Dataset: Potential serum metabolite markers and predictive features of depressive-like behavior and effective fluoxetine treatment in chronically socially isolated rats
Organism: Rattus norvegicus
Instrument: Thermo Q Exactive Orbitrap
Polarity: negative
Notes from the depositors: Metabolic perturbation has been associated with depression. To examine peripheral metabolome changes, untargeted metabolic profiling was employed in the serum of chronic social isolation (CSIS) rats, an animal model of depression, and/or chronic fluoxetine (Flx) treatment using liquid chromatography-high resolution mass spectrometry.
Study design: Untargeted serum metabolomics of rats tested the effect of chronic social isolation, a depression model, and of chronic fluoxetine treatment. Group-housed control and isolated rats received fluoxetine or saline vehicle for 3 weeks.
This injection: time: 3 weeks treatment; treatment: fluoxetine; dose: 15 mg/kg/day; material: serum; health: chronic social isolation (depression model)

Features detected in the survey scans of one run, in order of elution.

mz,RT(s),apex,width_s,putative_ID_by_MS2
103.0411,525,7.9e5,75,
92.0351,525,6.6e5,23,
105.0204,528,1.7e6,26,
135.0311,528,1.6e6,20,
145.0153,528,1.4e6,13,
201.1251,535,2.4e6,10,
745.5506,535,6.8e5,10,
167.0220,538,8.8e7,10,
89.0250,538,7.1e7,33,
203.0833,538,3.8e7,13,
747.5661,538,6.2e6,13,
256.0940,538,4.7e6,10,
516.2670,538,2.2e6,13,
302.0992,538,2.0e6,10,
139.0525,538,6.9e5,10,
588.3314,545,2.7e7,13,LPC 20:4; C28H50NO7P [M+HCOO]-
612.3311,545,3.2e6,13,
614.3469,545,1.8e6,13,
594.3776,545,1.0e6,13,LPC 20:1; C28H56NO7P [M+HCOO]-
528.3092,545,9.1e5,10,
616.3629,545,7.7e5,13,
582.3780,545,6.6e5,10,LPC 19:0; C27H56NO7P [M+HCOO]-
568.3626,548,2.9e7,13,LPC 18:0; C26H54NO7P [M+HCOO]-
566.3469,548,1.0e7,13,LPC 18:1; C26H52NO7P [M+HCOO]-
508.3405,548,1.2e6,13,
592.3620,548,1.0e6,17,LPC 20:2; C28H54NO7P [M+HCOO]-
564.3311,552,3.3e7,13,LPC 18:2; C26H50NO7P [M+HCOO]-
554.3462,552,3.0e6,17,
181.0726,552,2.3e6,13,
62.7054,552,1.8e6,13,
504.3094,552,1.6e6,13,
540.3311,555,5.5e7,17,LPC 16:0; C24H50NO7P [M+HCOO]-
554.3018,555,5.3e6,16,
217.0487,555,4.9e6,13,
480.3095,555,4.7e6,13,
148.0449,555,2.6e6,13,
538.3147,555,1.8e6,13,
224.0238,555,1.6e6,13,
584.3568,555,8.7e5,17,
556.3177,555,7.5e5,20,
530.3020,558,2.5e7,13,
175.0255,558,2.7e6,29,
516.2859,558,2.2e6,13,
526.3147,558,1.9e6,16,
558.3333,558,1.3e6,20,
528.2859,558,1.3e6,13,
518.2823,558,6.5e5,10,
710.3662,558,6.4e5,13,
160.8430,561,1.4e7,13,
502.2705,561,2.7e6,13,C22H46NO7P [M+Cl]-
135.0312,561,2.3e6,13,
170.9978,561,1.2e6,20,
512.2991,561,1.1e6,10,LPC 14:0; C22H46NO7P [M+HCOO]-
504.2670,561,8.8e5,13,
578.3018,561,6.5e5,20,
269.1254,565,2.8e6,13,
257.8193,565,1.5e6,13,
255.8221,565,1.4e6,13,
217.0482,568,3.3e6,13,
219.0456,568,1.1e6,10,
278.0547,571,8.5e6,10,
135.0312,571,2.3e6,16,
152.9874,571,6.4e5,13,
196.0752,574,6.2e6,10,
146.0834,574,3.7e6,10,
90.0284,574,2.5e6,45,
215.0251,574,2.1e6,19,
215.0335,578,5.7e8,13,
89.0250,578,6.8e7,26,
225.0620,578,3.4e7,16,
179.0570,578,2.7e7,16,
164.8370,578,5.6e6,29,
161.0466,578,3.4e6,16,
395.0959,578,3.2e6,13,
71.0139,578,3.1e6,10,
113.0258,578,3.1e6,16,
119.0363,578,3.0e6,16,
143.0361,578,1.8e6,13,
91.0043,578,1.5e6,19,
217.0193,578,1.2e6,16,
217.0215,578,9.5e5,19,
116.0731,578,9.5e5,13,
289.0692,578,7.4e5,10,
92.9287,578,7.1e5,48,
259.1296,581,2.2e6,13,C11H19N2O5-
215.0421,581,2.1e6,16,
101.0254,581,2.1e6,16,
269.0878,581,8.6e5,16,
497.0760,581,7.4e5,16,
248.0341,581,6.6e5,13,
71.0139,584,1.7e6,13,
192.0807,584,1.7e6,10,
245.0435,587,4.9e6,13,
245.1142,590,6.7e5,19,
70.9461,594,3.6e6,16,
255.8222,594,2.7e6,16,
257.8193,594,2.3e6,16,
198.8090,594,2.1e6,16,
259.8159,594,8.2e5,16,
329.4827,594,7.6e5,19,
